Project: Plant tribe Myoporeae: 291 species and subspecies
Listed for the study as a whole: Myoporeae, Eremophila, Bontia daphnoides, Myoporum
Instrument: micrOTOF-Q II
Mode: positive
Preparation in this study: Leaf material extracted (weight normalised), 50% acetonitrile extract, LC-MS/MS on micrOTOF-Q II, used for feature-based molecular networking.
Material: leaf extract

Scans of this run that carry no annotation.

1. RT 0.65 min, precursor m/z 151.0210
mass|abundance
66.0201|30
68.9816|100
69.9831|11
70.9788|15
82.0138|25
83.0131|4
84.0141|4
86.9932|23
96.9863|17
110.0096|45
111.0086|9
128.0194|25
129.0218|8
130.0189|4

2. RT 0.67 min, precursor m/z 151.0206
mass|abundance
66.0192|27
67.0200|4
68.9814|100
69.9821|11
70.9790|10
82.0134|21
86.9930|21
96.9877|10
100.0251|6
105.0036|4
110.0086|43
111.0122|5
128.0201|28
130.0186|4

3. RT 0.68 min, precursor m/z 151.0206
mass|abundance
66.0191|25
68.9817|100
69.9821|13
70.9795|9
82.0135|20
83.0163|5
86.9931|24
87.9937|5
96.9871|9
110.0085|49
111.0118|5
128.0197|24
130.0191|5
146.0294|6

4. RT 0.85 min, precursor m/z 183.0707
mass|abundance
61.0263|11
69.0331|100
71.0504|8
81.0322|7
83.0476|35
85.0270|37
87.0436|12
91.0532|22
96.0502|6
99.0442|6
111.0441|15
119.0474|7
123.0434|8
136.0737|11

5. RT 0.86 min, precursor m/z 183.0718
mass|abundance
61.0281|6
69.0324|100
71.0142|5
71.0487|12
73.0272|4
81.0318|8
83.0483|22
85.0294|30
87.0441|7
91.0529|13
99.0470|5
111.0424|6
119.0526|4
136.0740|7

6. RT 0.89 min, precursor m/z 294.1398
mass|abundance
85.0285|9
86.0956|42
87.0347|9
88.0379|13
97.0275|10
98.0980|13
127.0388|17
132.1010|14
144.1058|19
161.0681|13
212.1284|23
230.1379|100
258.1343|27
276.1512|10

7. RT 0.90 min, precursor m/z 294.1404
mass|abundance
85.0256|24
86.0952|53
88.0390|16
97.0281|14
98.0947|32
116.1051|12
132.1043|20
144.1071|14
161.0708|23
212.1287|25
230.1378|100
231.1391|19
258.1327|45
276.1420|31

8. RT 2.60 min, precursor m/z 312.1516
mass|abundance
69.0358|11
69.0718|5
73.0251|7
85.0279|100
86.0311|7
87.0794|14
91.0390|9
97.0288|20
98.0295|11
99.0420|8
109.0299|9
110.0354|10
127.0409|27
145.0535|21

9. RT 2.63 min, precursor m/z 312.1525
mass|abundance
61.0298|6
69.0329|13
73.0291|5
81.0341|5
85.0282|100
86.0371|7
87.0813|20
91.0384|18
97.0283|35
109.0297|6
127.0390|29
145.0503|39
163.0722|6

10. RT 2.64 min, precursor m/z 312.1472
mass|abundance
61.0301|4
69.0340|15
69.0650|6
81.0314|5
83.0102|4
85.0276|100
85.0653|5
86.0315|10
87.0787|12
91.0388|11
97.0284|22
109.0258|11
127.0383|22
145.0486|28

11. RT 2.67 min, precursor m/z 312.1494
mass|abundance
61.0261|5
69.0322|12
69.0688|7
71.0423|5
73.0255|5
85.0278|100
87.0889|4
91.0382|13
97.0332|12
99.0412|4
109.0289|8
115.0418|4
127.0377|23
145.0500|23

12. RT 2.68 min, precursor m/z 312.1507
mass|abundance
61.0286|12
69.0340|13
69.0691|8
73.0265|8
81.0307|8
85.0275|100
87.0425|7
87.0775|10
91.0351|13
97.0284|40
99.0433|10
109.0323|8
127.0379|17
145.0486|26

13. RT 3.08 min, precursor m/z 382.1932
mass|abundance
97.0455|5
121.0982|8
123.0891|5
125.0960|30
137.0956|7
145.0551|5
149.0990|5
167.1071|100
168.1108|6
185.1195|59
185.1601|10
185.1950|5
186.1187|7
198.0972|5

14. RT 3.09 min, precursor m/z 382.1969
mass|abundance
81.0688|11
95.0843|4
96.0907|5
123.0762|7
125.0971|13
137.1017|7
139.1277|5
145.0552|4
149.0964|6
163.0554|11
167.1080|100
168.1102|20
185.1171|38
186.1191|7

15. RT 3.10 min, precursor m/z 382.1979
mass|abundance
81.0714|13
95.0852|6
107.0915|9
121.1093|5
125.0948|11
125.1334|5
137.0961|5
149.0919|15
152.1268|6
167.1062|100
168.1105|8
185.1166|60
186.1260|10
270.1649|5

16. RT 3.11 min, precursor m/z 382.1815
mass|abundance
81.0678|4
93.0669|5
95.0868|11
107.0847|4
121.1013|7
125.0967|15
139.1098|6
145.0446|6
149.0952|7
155.1037|5
167.1064|100
168.1136|13
185.1165|53
186.1204|9

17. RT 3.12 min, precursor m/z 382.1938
mass|abundance
81.0703|6
95.0843|10
123.0810|6
125.0987|17
137.1010|4
148.0578|6
149.0938|5
167.1070|100
168.1082|15
185.1166|71
186.1242|6
198.1202|5
310.1279|5

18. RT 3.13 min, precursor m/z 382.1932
mass|abundance
79.0520|8
93.0692|10
95.0848|10
107.0891|4
109.1000|6
121.1196|6
125.0972|9
149.0986|7
155.1067|5
167.1075|100
168.1097|22
185.1202|53
186.1227|6
253.2798|5

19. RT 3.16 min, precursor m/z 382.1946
mass|abundance
81.0652|4
85.0296|4
93.0784|4
95.0844|7
121.0976|8
125.0945|13
137.1145|4
139.1121|4
149.1024|5
155.1062|6
167.1073|100
168.1083|16
185.1150|41
186.1192|11

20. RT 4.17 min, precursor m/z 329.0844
mass|abundance
103.0555|10
107.0473|20
131.0508|100
132.0543|7
132.1439|6
135.0443|25
136.0471|4
163.0442|20
182.0473|4

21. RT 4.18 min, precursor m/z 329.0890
mass|abundance
79.0566|5
81.0332|5
103.0546|16
107.0491|13
110.0371|5
131.0497|100
132.0523|14
135.0457|33
153.0587|7
163.0353|16
209.1252|5
329.0923|5

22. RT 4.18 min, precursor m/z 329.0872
mass|abundance
83.0477|5
103.0539|14
107.0467|12
131.0499|100
132.0555|10
135.0419|47
163.0394|15
164.0391|5
198.1254|6
203.1025|4
269.0689|6

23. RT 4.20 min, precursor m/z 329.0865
mass|abundance
77.0368|7
79.0516|11
103.0537|17
107.0498|27
131.0496|100
132.0519|12
135.0465|23
153.0613|5
163.0385|15
181.0510|7

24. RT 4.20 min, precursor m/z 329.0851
mass|abundance
103.0521|20
104.0548|4
107.0510|13
109.0250|5
131.0497|100
132.0537|8
135.0443|26
163.0439|10
164.0400|4
181.0475|7

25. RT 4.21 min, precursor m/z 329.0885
mass|abundance
77.0365|5
103.0528|12
104.1116|4
107.0500|14
108.0745|5
123.1044|4
131.0503|100
132.0476|9
135.0445|29
136.0678|4
145.0431|4
163.0364|20
181.0446|6

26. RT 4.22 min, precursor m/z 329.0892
mass|abundance
77.0376|5
79.0531|5
103.0555|23
107.0508|13
131.0491|100
132.0488|11
132.0865|5
135.0484|23
136.0451|4
163.0409|16
164.0439|5
181.0449|6

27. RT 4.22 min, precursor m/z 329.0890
mass|abundance
103.0537|15
107.0504|20
116.0644|5
123.0473|5
125.0492|5
131.0492|100
132.0501|16
135.0438|38
136.0489|10
147.1158|5
153.0514|6
163.0397|21
171.1090|4
181.0500|9

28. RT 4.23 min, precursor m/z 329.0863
mass|abundance
77.0438|4
103.0535|26
107.0496|12
131.0489|100
132.0518|18
135.0452|40
136.0480|10
153.0575|4
163.0372|13
181.0530|5

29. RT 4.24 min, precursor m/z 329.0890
mass|abundance
69.0469|4
71.0128|4
103.0523|20
107.0511|18
108.0497|3
109.0289|4
131.0481|100
131.1202|5
132.0519|8
135.0437|38
163.0400|14
164.0510|4
181.0505|5
297.0009|4

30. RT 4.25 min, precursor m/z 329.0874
mass|abundance
85.0269|6
103.0536|20
107.0524|16
131.0476|100
132.0515|17
134.0251|5
135.0448|29
136.0456|4
153.0467|3
163.0387|20
329.0908|3

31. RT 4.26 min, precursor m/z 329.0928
mass|abundance
77.0384|8
79.0563|4
88.0415|3
103.0547|14
104.0541|4
107.0497|9
113.0524|4
131.0489|100
132.0549|8
135.0448|27
136.0451|5
151.0827|4
163.0406|17
164.0450|3

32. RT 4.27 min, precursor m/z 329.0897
mass|abundance
77.0347|7
80.8721|5
103.0558|15
107.0473|11
131.0484|100
132.0500|15
132.0851|4
135.0432|46
163.0374|23
181.0505|8

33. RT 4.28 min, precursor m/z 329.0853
mass|abundance
77.0379|3
86.0304|2
103.0529|13
107.0470|16
125.0558|2
131.0491|100
132.0537|6
135.0438|40
136.0428|6
163.0401|19
164.0422|3
181.0531|3
182.0528|2

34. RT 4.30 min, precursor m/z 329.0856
mass|abundance
77.0350|3
79.0523|7
103.0549|19
107.0501|11
108.0557|3
131.0489|100
132.0508|12
135.0453|38
163.0391|16
314.1342|3

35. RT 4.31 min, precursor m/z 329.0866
mass|abundance
72.0391|2
77.0376|4
79.0546|5
103.0532|19
107.0491|15
121.0296|2
131.0496|100
132.0504|7
135.0441|34
136.0452|4
147.0401|3
163.0389|13
181.0530|4
279.1559|2

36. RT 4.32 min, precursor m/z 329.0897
mass|abundance
79.0513|2
79.0796|2
97.0273|3
103.0517|11
107.0489|21
131.0491|100
132.0555|7
135.0450|30
136.0481|3
163.0369|21
181.0452|6

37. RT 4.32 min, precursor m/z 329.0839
mass|abundance
77.0385|3
79.0555|4
103.0532|18
107.0482|12
131.0496|100
132.0544|9
135.0441|54
136.0509|4
137.1074|3
149.0558|4
163.0403|21
164.0398|4
181.0501|6
237.1017|3

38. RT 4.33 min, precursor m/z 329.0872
mass|abundance
77.0387|3
79.0518|3
103.0544|12
104.0533|2
107.0476|20
131.0497|100
132.0507|8
135.0441|35
136.0381|3
144.9740|3
161.1164|3
163.0389|15
181.0512|3
249.1962|2

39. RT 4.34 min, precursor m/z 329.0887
mass|abundance
79.0510|5
103.0530|20
104.0580|3
107.0499|15
131.0493|100
132.0523|13
135.0434|33
136.0443|6
146.0477|3
163.0406|15
164.0419|4
181.0519|4
312.1084|2
329.0925|3

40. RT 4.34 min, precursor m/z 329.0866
mass|abundance
77.0423|3
79.0517|6
103.0562|12
104.0576|2
107.0467|11
131.0487|100
132.0523|10
135.0435|32
136.0473|3
153.0551|2
163.0397|12
164.0413|2
181.0473|5

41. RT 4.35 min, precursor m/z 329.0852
mass|abundance
77.0361|2
79.0564|4
103.0538|19
107.0479|20
131.0484|100
132.0521|13
135.0463|27
136.0489|7
163.0380|15
164.0527|4
181.0445|3

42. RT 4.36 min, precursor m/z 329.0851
mass|abundance
79.0526|4
86.1052|2
103.0545|9
104.0606|3
104.0814|3
107.0503|15
109.0324|3
121.0275|3
131.0496|100
132.0510|10
135.0428|26
136.0436|4
163.0380|17
181.0494|4

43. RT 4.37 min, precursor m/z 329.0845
mass|abundance
79.0548|3
103.0531|15
107.0477|10
131.0482|100
132.0530|9
135.0450|33
136.0429|3
153.0537|2
163.0393|16
164.0455|4

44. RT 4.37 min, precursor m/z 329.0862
mass|abundance
79.0535|3
103.0545|9
107.0488|12
131.0487|100
132.0535|7
135.0439|36
136.0461|5
163.0399|16
164.0362|5

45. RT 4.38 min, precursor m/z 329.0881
mass|abundance
77.0417|2
79.0505|5
103.0536|15
107.0482|16
131.0491|100
132.0505|16
135.0436|42
136.0456|4
145.0420|2
163.0398|21
164.0459|2
181.0401|2

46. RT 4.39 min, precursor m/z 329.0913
mass|abundance
77.0384|4
79.0527|4
103.0540|14
104.0575|3
107.0493|16
131.0493|100
132.0518|9
135.0452|39
136.0462|3
153.0513|3
154.0771|2
163.0373|19
181.0488|4
192.0959|2

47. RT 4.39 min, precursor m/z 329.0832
mass|abundance
79.0527|3
103.0530|18
107.0495|17
131.0497|100
132.0543|11
133.0412|2
135.0434|36
163.0379|16
164.0541|3
181.0533|4

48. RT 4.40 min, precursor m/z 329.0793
mass|abundance
103.0555|18
105.0440|2
107.0490|18
108.0493|2
131.0493|100
132.0541|9
135.0441|37
135.1408|2
136.0461|6
153.0562|2
163.0397|12
163.1293|2
181.0517|9

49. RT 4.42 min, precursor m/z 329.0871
mass|abundance
77.0429|2
79.0610|3
103.0546|15
107.0502|16
109.0612|2
131.0487|100
132.0542|10
135.0442|28
135.1231|2
136.0437|4
163.0401|20
181.0449|5

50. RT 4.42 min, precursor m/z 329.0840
mass|abundance
77.0411|2
79.0554|3
103.0538|13
107.0503|10
131.0484|100
132.0515|10
135.0437|35
136.0501|3
151.0698|3
153.0537|3
163.0386|20
164.0381|5
181.0498|3

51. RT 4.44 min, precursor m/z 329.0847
mass|abundance
79.0539|4
97.0176|2
103.0536|16
107.0495|10
131.0492|100
132.0511|13
135.0446|35
163.0397|13
163.0985|3
181.0519|3

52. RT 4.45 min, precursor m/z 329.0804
mass|abundance
77.0403|2
79.0553|3
103.0535|13
104.0557|3
107.0480|13
131.0490|100
132.0504|10
134.0829|2
135.0448|31
136.0443|7
149.0605|3
155.0923|2
163.0397|20
181.0517|3

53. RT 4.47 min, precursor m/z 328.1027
mass|abundance
79.0523|3
85.0261|2
103.0573|9
104.0611|2
107.0491|14
131.0486|100
132.0502|10
133.0486|2
134.0962|2
135.0439|40
136.0483|2
162.0552|4
163.0362|19
181.0526|3

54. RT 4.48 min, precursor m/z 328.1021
mass|abundance
77.0374|3
79.0541|2
85.0273|4
103.0548|18
107.0506|8
131.0484|100
132.0504|11
135.0427|37
136.0517|2
145.0516|2
149.0597|2
163.0370|23
164.0441|2
181.0547|4

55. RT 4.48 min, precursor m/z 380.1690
mass|abundance
93.0697|12
95.0863|10
97.0961|6
109.0278|6
123.1108|5
137.0975|8
155.1072|51
156.1102|5
165.0872|20
183.1041|19
184.1181|6
185.1174|17
201.1134|100
202.1102|9

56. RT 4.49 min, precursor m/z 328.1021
mass|abundance
79.0513|3
85.0250|3
103.0528|11
107.0499|9
131.0484|100
132.0517|8
135.0428|26
136.0482|3
149.0602|3
153.0638|2
162.0551|3
163.0390|15
180.0591|2
181.0468|5

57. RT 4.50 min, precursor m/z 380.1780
mass|abundance
85.0279|15
93.0681|7
95.0850|11
125.0962|8
137.1012|15
155.1060|61
156.1118|7
165.0897|18
167.1051|26
183.1029|33
185.1162|27
201.1128|100
202.1171|20
203.1123|8

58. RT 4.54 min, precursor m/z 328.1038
mass|abundance
85.0272|5
103.0534|12
107.0486|11
118.0674|2
131.0485|100
132.0530|9
134.0626|2
135.0437|19
136.0487|4
162.0567|3
163.0384|16
181.0553|2
198.0694|2

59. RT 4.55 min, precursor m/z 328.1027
mass|abundance
85.0299|2
103.0550|12
107.0461|9
131.0490|100
132.0516|9
134.0601|3
135.0455|24
136.0472|4
162.0534|5
163.0398|16
181.0524|3
198.0735|3

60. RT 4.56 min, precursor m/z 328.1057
mass|abundance
79.0500|3
85.0251|2
103.0534|15
107.0499|9
131.0491|100
132.0527|6
134.0604|4
135.0437|31
145.0468|3
162.0537|5
163.0403|11
180.0631|2
181.0492|4

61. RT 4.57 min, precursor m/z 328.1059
mass|abundance
79.0556|3
85.0299|3
97.0279|3
103.0545|14
104.0545|2
107.0515|10
131.0496|100
132.0536|8
134.0621|4
135.0450|24
162.0573|7
163.0393|11
164.0472|3
198.0750|3

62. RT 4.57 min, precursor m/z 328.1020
mass|abundance
85.0299|3
103.0551|14
104.0545|2
105.0444|2
107.0492|8
108.0497|2
131.0485|100
132.0516|10
134.0572|6
135.0440|21
149.0488|3
162.0534|2
163.0375|15
198.0783|3

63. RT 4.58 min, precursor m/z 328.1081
mass|abundance
77.0379|3
79.0527|3
103.0551|13
107.0480|8
131.0492|100
132.0534|11
134.0582|4
135.0436|29
149.0577|3
162.0535|7
163.0399|11
164.0369|4
181.0730|3
198.0751|3

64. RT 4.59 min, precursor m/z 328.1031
mass|abundance
77.0383|2
85.0261|4
103.0535|14
107.0475|7
131.0491|100
132.0526|7
135.0439|23
162.0570|5
163.0409|10
181.0453|4

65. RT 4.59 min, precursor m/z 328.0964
mass|abundance
77.0366|2
85.0274|4
103.0540|8
107.0496|10
131.0496|100
132.0519|10
134.0603|4
135.0439|26
136.0461|3
136.0706|2
145.0472|2
153.0546|2
162.0550|6
163.0372|14

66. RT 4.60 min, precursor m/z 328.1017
mass|abundance
85.0256|3
103.0534|13
107.0499|9
121.0957|3
125.0934|2
131.0485|100
132.0542|5
134.0590|6
135.0429|31
136.0529|2
162.0581|5
163.0392|19
181.0435|3
199.0842|2

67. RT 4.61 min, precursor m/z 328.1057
mass|abundance
77.0400|2
103.0535|11
107.0498|8
131.0494|100
132.0526|8
134.0578|5
135.0434|21
149.0583|3
153.0514|2
162.0564|5
163.0401|10
164.0436|3

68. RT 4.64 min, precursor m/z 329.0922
mass|abundance
77.0384|3
79.0526|3
103.0542|13
107.0512|8
131.0484|100
132.0509|10
134.0645|2
135.0436|31
136.0510|2
162.0554|4
163.0423|8
164.0536|3
198.0751|2

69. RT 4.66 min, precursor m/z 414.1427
mass|abundance
59.9660|24
87.0435|40
103.0521|30
131.0486|100
204.1198|21
328.1120|62

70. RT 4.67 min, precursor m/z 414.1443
mass|abundance
87.0423|9
131.0500|26
148.0496|6
162.0548|5
266.0875|5
285.1096|5
328.1199|6
329.1013|8
414.1488|100

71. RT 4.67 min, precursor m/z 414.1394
mass|abundance
87.0473|80
131.0513|100
162.0535|84
237.1423|41
284.1143|39
328.1357|89

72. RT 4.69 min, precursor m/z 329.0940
mass|abundance
77.0382|3
79.0540|6
103.0544|13
107.0481|11
131.0488|100
132.0526|7
134.0572|2
135.0453|38
136.0491|4
163.0393|15
181.0473|3

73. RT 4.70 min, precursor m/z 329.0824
mass|abundance
77.0349|2
79.0535|2
103.0531|15
107.0499|9
131.0491|100
132.0527|12
135.0441|26
136.0499|5
163.0387|19
181.0441|4

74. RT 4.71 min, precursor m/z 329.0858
mass|abundance
77.0412|2
79.0521|3
81.1009|2
85.0287|4
103.0543|19
107.0491|15
128.0400|2
131.0490|100
132.0541|10
135.0435|30
136.0466|3
163.0379|21
164.0417|5
181.0553|3

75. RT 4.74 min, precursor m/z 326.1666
mass|abundance
83.0824|9
85.0273|52
97.0269|19
103.0540|19
107.0501|16
123.0396|7
127.0402|12
131.0480|100
135.0435|45
145.0557|8
163.0381|36
163.0845|5
164.0423|6
189.1194|6

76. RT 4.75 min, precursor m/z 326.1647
mass|abundance
69.0343|5
85.0295|24
91.0407|7
97.0271|18
103.0535|19
107.0452|10
109.0265|7
127.0380|10
131.0490|100
135.0452|33
145.0483|5
163.0389|35
164.0397|5
181.0974|4

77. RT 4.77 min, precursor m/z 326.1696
mass|abundance
69.0330|9
83.0840|11
85.0284|55
97.0332|8
103.0536|20
107.0488|23
109.0271|10
127.0366|16
131.0494|100
135.0440|34
145.0499|14
163.0394|31
164.0410|6
181.0483|8

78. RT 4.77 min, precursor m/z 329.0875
mass|abundance
77.0398|2
79.0535|4
103.0545|13
107.0488|15
131.0486|100
132.0523|10
135.0441|32
136.0456|2
153.0531|2
163.0396|16
181.0506|3

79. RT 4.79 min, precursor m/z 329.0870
mass|abundance
79.0548|3
103.0539|17
107.0490|13
131.0494|100
132.0534|13
135.0440|38
136.0485|2
163.0393|19
181.0517|5

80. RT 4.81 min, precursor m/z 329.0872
mass|abundance
77.0381|4
79.0539|3
103.0546|12
107.0498|15
131.0497|100
132.0521|11
135.0437|35
136.0457|3
163.0386|16
181.0497|4

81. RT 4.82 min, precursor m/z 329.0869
mass|abundance
77.0370|3
79.0541|3
103.0546|14
107.0492|13
131.0493|100
132.0524|11
135.0446|34
136.0518|2
163.0383|18
164.0439|3
181.0490|2

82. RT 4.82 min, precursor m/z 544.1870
mass|abundance
103.0522|5
131.0485|66
132.0529|10
135.0441|23
147.0430|3
149.0609|4
163.0407|25
164.0392|4
181.0482|26
311.0931|28
312.0946|8
329.0994|100
330.1045|20
330.2073|4

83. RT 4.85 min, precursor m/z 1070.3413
mass|abundance
311.0712|5
329.1017|100
330.1082|17
347.1111|50
348.1170|14
349.1721|6
509.1550|7
531.0016|5
544.2091|40
545.2271|17
550.9507|6
668.1590|4

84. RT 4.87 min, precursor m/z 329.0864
mass|abundance
77.0378|3
79.0538|3
103.0534|14
107.0488|12
131.0497|100
132.0529|11
135.0432|40
163.0379|15
164.0416|3
181.0512|3

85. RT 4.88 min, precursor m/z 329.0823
mass|abundance
79.0524|5
103.0546|13
107.0497|13
131.0492|100
132.0523|10
135.0444|39
136.0473|3
163.0397|16
181.0467|2

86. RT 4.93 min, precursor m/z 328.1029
mass|abundance
103.0542|12
107.0496|15
119.0842|7
121.1014|4
125.1290|6
131.0488|100
132.0565|11
134.0523|5
135.0429|44
149.0456|20
162.0551|12
163.0423|21
181.0552|10
193.0983|4

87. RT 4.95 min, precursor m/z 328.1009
mass|abundance
79.0601|4
103.0553|7
107.0469|6
121.1026|5
131.0474|100
132.0522|10
135.0501|10
149.0484|13
162.0577|22
163.0409|6
165.0425|5
310.1095|11
328.1045|11

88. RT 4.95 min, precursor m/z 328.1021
mass|abundance
103.0596|11
106.0590|5
107.0500|11
131.0485|100
132.0540|14
135.0414|12
148.0351|7
149.0443|23
149.0921|6
157.1134|5
162.0567|31
163.0410|7
163.1242|5
310.1061|7

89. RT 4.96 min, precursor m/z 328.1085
mass|abundance
93.0658|6
103.0551|13
107.0475|5
108.0481|6
121.0621|7
121.1029|6
131.0504|100
133.1004|5
134.0659|7
135.0453|12
149.0461|20
162.0555|41
163.0388|15
198.0913|6

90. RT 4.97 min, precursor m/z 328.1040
mass|abundance
79.0523|6
95.0467|5
131.0502|100
132.0552|9
135.0441|25
136.0690|5
146.0433|8
149.0495|17
150.9497|6
162.0542|47
163.0343|22

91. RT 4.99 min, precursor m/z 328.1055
mass|abundance
103.0507|10
107.0514|7
111.0417|6
131.0480|100
132.0513|11
132.0940|6
135.0501|14
149.0473|30
162.0553|53
163.0475|7
173.0907|5
183.0108|6
191.0991|6
311.1164|9
